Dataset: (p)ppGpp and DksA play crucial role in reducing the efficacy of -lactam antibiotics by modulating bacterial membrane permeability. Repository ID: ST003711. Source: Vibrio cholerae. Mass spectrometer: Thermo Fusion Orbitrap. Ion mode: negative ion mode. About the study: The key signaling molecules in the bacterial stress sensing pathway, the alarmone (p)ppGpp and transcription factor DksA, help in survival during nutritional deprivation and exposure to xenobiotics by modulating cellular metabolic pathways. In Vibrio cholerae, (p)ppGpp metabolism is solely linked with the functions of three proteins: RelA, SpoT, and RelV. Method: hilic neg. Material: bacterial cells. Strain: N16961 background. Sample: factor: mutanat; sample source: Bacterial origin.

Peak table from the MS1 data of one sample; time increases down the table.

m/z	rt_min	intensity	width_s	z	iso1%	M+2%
130.9571	13.07	5.4e3	62	-	-	-
240.7982	13.07	4.9e3	215	-	-	-
129.0304	13.10	5.3e3	59	-	-	-
384.7838	13.13	6.6e3	16	-	-	-
392.7970	13.13	5.6e3	37	-	-	-
125.0355	13.16	1.2e4	529	-	-	-
213.1497	13.16	7.2e3	78	-	-	-
152.0464	13.16	5.9e3	46	-	-	-
318.8644	13.19	6.7e3	18	-	-	-
141.0304	13.32	5.8e3	50	-	-	-
115.0399	13.35	4.2e4	14	-	-	-
322.8015	13.37	4.8e3	44	-	-	-
98.9667	13.40	5.3e4	106	-	-	-
134.0471	13.40	3.8e4	39	-	-	-
194.9556	13.40	5.4e3	37	-	-	-
588.7510	13.43	5.4e3	62	-	-	-
98.0246	13.46	3.3e4	347	-	-	-
137.0355	13.46	1.4e4	567	-	-	-
74.0246	13.46	1.2e4	445	-	-	-
123.0198	13.46	6.4e3	154	-	-	-
686.8116	13.46	5.2e3	21	-	-	-
136.0515	13.49	8.5e3	39	-	-	-
171.1026	13.52	3.8e4	108	-	-	-
530.8499	13.52	6.7e3	44	-	-	-
82.0296	13.52	5.6e3	236	-	-	-
141.0920	13.52	5.5e3	277	-	-	-
288.8875	13.55	1.2e4	187	-	-	-
148.0515	13.55	4.9e3	44	-	-	-
346.9284	13.58	5.3e3	64	-	-	-
640.7199	13.61	5.2e3	135	-	-	-
352.8677	13.61	5.2e3	425	-	-	-
115.0399	13.64	3.7e4	7	-	-	-
372.8127	13.64	6.4e3	230	-	-	-
624.7466	13.67	5.4e3	67	-	-	-
257.2399	13.67	5.1e3	14	-	-	-
318.8643	13.67	5.0e3	23	-	-	-
113.0606	13.70	5.4e3	388	-	-	-
153.0304	13.73	7.4e3	51	-	-	-
83.0249	13.76	4.3e4	53	-	-	-
72.0089	13.76	5.0e3	90	-	-	-
184.9943	13.76	4.8e3	156	-	-	-
78.9187	13.79	6.2e3	335	-	-	-
90.9356	13.79	5.6e3	35	-	-	-
151.0512	13.79	5.2e3	315	-	-	-
138.0307	13.79	4.9e3	43	-	-	-
127.0011	13.85	3.4e4	53	-	-	-
96.9599	13.85	5.6e3	393	-	-	-
474.2218	13.85	4.9e3	39	-	-	-
622.7502	13.85	4.8e3	12	-	-	-
506.7481	13.87	4.9e3	92	-	-	-
101.0242	13.90	5.6e4	213	-	-	-
115.0399	13.90	4.0e4	46	-	-	-
143.0712	13.90	4.0e4	124	-	-	-
135.0309	13.90	5.1e3	23	-	-	-
99.0450	13.90	4.9e3	80	-	-	-
167.0713	13.93	4.8e3	49	-	-	-
482.8441	13.96	9.8e3	25	-	-	-
131.0348	13.99	6.4e3	170	-	-	-
139.0512	14.05	4.8e3	165	-	-	-
103.0035	14.08	5.3e3	59	-	-	-
112.0402	14.11	7.3e3	122	-	-	-
127.0399	14.11	6.2e3	62	-	-	-
380.8895	14.11	5.0e3	92	-	-	-
99.0198	14.14	6.2e3	210	-	-	-
135.0308	14.14	5.6e3	11	-	-	-
171.1026	14.17	4.0e4	83	-	-	-
532.8420	14.20	5.2e3	110	-	-	-
250.9818	14.23	4.8e3	42	-	-	-
272.8380	14.26	4.9e3	111	-	-	-
134.0471	14.29	3.6e4	30	-	-	-
180.8400	14.29	6.2e3	51	-	-	-
336.9712	14.29	5.4e3	143	-	-	-
408.9116	14.35	1.4e4	362	-	-	-
372.8312	14.37	4.8e3	14	-	-	-
232.8374	14.40	5.0e3	71	-	-	-
127.0011	14.43	3.6e4	46	-	-	-
134.0471	14.43	3.1e4	11	-	-	-
280.8876	14.43	7.4e3	315	-	-	-
135.0310	14.46	5.5e3	27	-	-	-
120.9276	14.49	5.1e3	64	-	-	-
640.7200	14.49	4.9e3	18	-	-	-
202.9874	14.52	1.3e4	403	-	-	-
662.7672	14.52	5.4e3	60	-	-	-
420.7214	14.55	5.9e3	156	-	-	-
113.0606	14.55	5.3e3	120	-	-	-
400.7578	14.55	4.8e3	46	-	-	-
116.9723	14.58	5.7e4	117	-	-	-
115.0399	14.58	4.3e4	48	-	-	-
113.0242	14.58	1.1e4	202	-	-	-
78.9589	14.58	6.8e3	37	-	-	-
163.0763	14.58	4.8e3	21	-	-	-
129.0556	14.61	3.8e4	16	-	-	-
158.0902	14.61	5.2e3	126	-	-	-
330.8981	14.61	5.1e3	32	-	-	-
238.9109	14.64	4.8e3	37	-	-	-
83.0249	14.70	3.8e4	85	-	-	-
291.0275	14.70	9.1e3	23	-	-	-
468.8677	14.70	6.8e3	35	-	-	-
185.1183	14.73	1.6e4	766	-	-	-
670.8378	14.76	6.3e3	154	-	-	-
